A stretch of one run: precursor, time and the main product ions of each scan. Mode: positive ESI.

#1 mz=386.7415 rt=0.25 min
212.853:100.0
214.850:18.5
196.878:16.0
174.896:8.0
216.850:4.2
164.934:4.0
198.877:3.5
112.896:3.5
114.894:3.2
272.172:2.9

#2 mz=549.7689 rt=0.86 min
127.087:100.0
155.082:92.9
549.769:58.3
244.130:48.6
70.066:23.8
472.732:17.4
147.077:17.2
398.203:9.5
252.135:9.5
473.234:8.6

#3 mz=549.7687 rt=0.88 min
155.082:100.0
127.088:96.1
549.769:58.1
244.130:53.7
147.077:23.4
70.066:19.7
472.732:13.6
156.086:10.4
473.233:9.6
252.135:9.2

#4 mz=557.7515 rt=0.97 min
557.749:100.0
436.190:63.4
127.087:40.7
155.082:39.7
462.206:37.3
552.243:35.7
436.691:34.0
538.247:32.2
380.656:31.2
381.155:26.4

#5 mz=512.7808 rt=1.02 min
244.130:100.0
147.078:31.9
129.103:20.7
402.211:18.2
380.234:17.1
512.778:16.2
130.051:15.6
315.179:15.4
226.120:15.2
374.216:14.7

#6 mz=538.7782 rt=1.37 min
127.087:100.0
155.082:97.8
244.130:38.0
226.120:36.5
461.741:29.2
536.779:20.6
462.243:16.3
252.134:15.9
340.163:15.1
70.066:14.9

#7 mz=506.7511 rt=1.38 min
506.749:100.0
127.087:34.1
442.721:29.8
155.082:26.3
443.223:14.4
244.131:10.9
484.241:10.0
70.067:7.8
498.235:7.7
484.740:6.4

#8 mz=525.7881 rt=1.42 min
244.130:100.0
147.077:39.6
525.787:35.2
380.228:17.0
129.103:16.2
341.193:15.1
245.133:14.7
428.224:13.7
227.104:12.4
400.229:12.2

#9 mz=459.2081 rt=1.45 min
127.087:100.0
244.130:59.8
155.082:56.8
70.066:31.8
147.077:24.5
331.160:14.6
226.120:12.5
283.139:11.4
128.092:11.2
405.187:10.3

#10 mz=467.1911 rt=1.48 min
288.118:100.0
458.676:74.3
444.680:67.1
467.190:65.2
403.662:60.6
403.161:53.6
127.087:48.5
459.180:48.3
332.134:36.9
445.181:35.9

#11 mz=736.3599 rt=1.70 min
736.359:100.0
110.072:17.4
727.849:13.8
197.104:12.8
663.327:12.7
257.125:12.1
214.130:11.4
728.348:11.1
585.301:10.8
663.827:10.5

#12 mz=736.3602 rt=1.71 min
736.360:100.0
110.072:24.6
197.104:16.6
663.327:15.6
214.130:14.5
727.849:13.6
257.125:12.3
599.297:11.2
585.299:10.8
728.348:10.8

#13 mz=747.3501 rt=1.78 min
747.350:100.0
197.105:10.2
214.130:7.1
683.322:5.1
738.843:4.3
739.343:2.7
739.841:2.5
226.120:2.1
683.825:2.0
469.239:1.7

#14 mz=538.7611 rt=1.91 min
244.130:100.0
155.082:53.9
127.087:40.3
147.077:39.6
70.066:13.9
252.135:12.2
245.133:11.8
130.050:11.8
226.119:11.7
323.171:9.0

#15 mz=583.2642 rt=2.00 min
244.129:100.0
155.082:36.7
127.087:30.0
147.077:27.7
245.130:14.4
380.190:13.2
227.103:12.9
226.119:11.4
70.066:11.2
130.051:9.6

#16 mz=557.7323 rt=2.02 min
557.732:100.0
549.218:43.4
422.175:41.3
127.087:40.7
496.712:36.7
372.142:30.3
380.655:30.3
155.082:29.0
358.147:26.3
422.675:24.3

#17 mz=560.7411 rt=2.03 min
560.741:100.0
557.732:33.7
127.087:22.9
422.175:20.5
558.233:19.9
496.710:19.4
538.230:18.1
358.145:15.0
155.083:15.0
380.656:14.8

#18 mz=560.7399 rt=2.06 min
560.740:100.0
557.731:30.5
558.234:23.9
127.087:22.5
496.713:19.9
380.656:19.0
155.082:18.9
538.228:17.0
549.218:16.5
372.142:16.3

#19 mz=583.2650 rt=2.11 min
244.130:100.0
127.087:34.0
155.082:30.0
147.077:23.0
227.102:14.1
245.132:13.0
324.120:11.3
70.066:10.0
226.119:9.6
380.193:7.4

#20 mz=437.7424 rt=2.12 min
127.087:100.0
155.082:82.3
244.129:71.7
283.177:59.1
380.229:53.2
129.103:44.8
186.124:37.3
70.066:28.9
126.055:20.7
147.077:19.2

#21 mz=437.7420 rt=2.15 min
127.087:100.0
155.082:80.6
244.129:69.4
283.177:54.1
380.229:53.7
129.103:46.4
186.124:36.1
70.066:33.4
126.055:20.7
147.077:19.0

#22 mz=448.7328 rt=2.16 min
127.087:100.0
155.082:74.1
70.066:25.0
388.195:20.2
420.222:17.8
244.128:10.6
389.183:10.4
323.169:9.3
147.076:8.1
128.090:7.5

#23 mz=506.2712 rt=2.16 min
244.129:100.0
127.087:64.0
155.082:50.3
147.077:31.9
70.066:29.9
341.182:25.6
283.175:23.2
235.119:20.8
245.132:19.5
129.103:19.3

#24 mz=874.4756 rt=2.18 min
874.476:100.0
477.281:17.7
720.402:14.7
631.354:12.3
380.229:11.9
155.082:10.6
252.134:9.0
623.350:8.4
349.187:7.5
721.406:6.0

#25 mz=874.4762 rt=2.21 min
874.475:100.0
477.282:17.3
720.403:14.1
631.355:12.6
155.082:11.2
380.230:10.9
623.349:8.5
252.135:8.2
349.188:7.4
721.407:6.0

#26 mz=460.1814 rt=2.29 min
437.670:100.0
396.153:80.2
438.172:60.3
460.181:58.3
451.669:41.6
127.087:34.8
127.050:32.4
155.082:32.4
396.653:32.2
422.666:31.1

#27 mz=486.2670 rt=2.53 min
155.082:100.0
127.087:90.1
380.229:61.4
244.129:50.4
283.176:47.5
126.055:27.8
129.102:25.0
70.066:21.8
195.113:20.7
186.124:20.2

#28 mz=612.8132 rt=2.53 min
127.087:100.0
155.082:83.9
612.813:75.3
466.277:38.8
213.124:36.5
254.161:18.2
70.066:17.5
584.303:14.6
252.134:14.3
535.776:13.4

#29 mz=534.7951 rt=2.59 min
155.082:100.0
127.087:71.8
380.230:49.0
244.130:36.0
283.177:30.5
126.056:26.8
195.114:24.3
252.135:24.2
477.282:19.4
526.298:15.8

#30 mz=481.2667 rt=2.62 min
127.089:100.0
155.085:90.8
380.236:89.4
244.134:68.7
283.182:66.4
129.105:36.4
70.067:28.2
186.127:28.1
381.239:20.8
252.139:20.5

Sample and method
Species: Homo sapiens
Mass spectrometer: maXis
Extract: methanol
Material: saliva
Time: time point 7
Study: SEED - Saliva Metabolomics
Keywords: SEED, Saliva
